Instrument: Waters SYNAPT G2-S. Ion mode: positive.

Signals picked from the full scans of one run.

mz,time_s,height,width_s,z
244.128,56,8.0e2,5,-
326.076,56,6.7e2,5,-
179.047,56,4.4e2,9,-
221.092,57,3.6e3,5,-
339.111,57,3.5e3,3,-
225.086,57,2.4e3,5,-
110.060,57,2.4e3,4,-
259.074,57,2.4e3,4,-
228.085,57,1.8e3,12,-
242.157,57,1.6e3,13,-
180.065,57,1.3e3,4,-
186.022,57,1.1e3,9,-
773.342,57,1.1e3,4,-
209.092,57,9.4e2,5,-
355.063,57,9.4e2,6,-
250.038,57,8.3e2,7,-
291.155,57,5.7e2,8,-
330.119,57,5.5e2,5,-
224.101,57,5.4e2,9,-
381.079,57,4.9e2,13,-
128.070,58,8.4e3,4,-
304.103,58,7.6e3,5,-
189.076,58,4.4e3,3,-
226.118,58,3.4e3,6,-
370.171,58,3.1e3,4,-
178.951,58,1.7e3,4,-
196.096,58,1.6e3,4,-
604.257,58,1.0e3,4,-
610.197,58,1.0e3,4,-
317.171,58,9.5e2,8,-
252.090,58,8.8e2,7,-
313.150,58,7.8e2,4,-
268.995,58,6.0e2,6,-
616.760,58,4.3e2,4,-
265.129,58,4.2e2,4,-
112.050,59,7.1e3,4,-
283.139,59,6.1e3,4,-
307.078,59,5.0e3,3,-
258.108,59,3.8e3,4,-
198.075,59,3.4e3,4,-
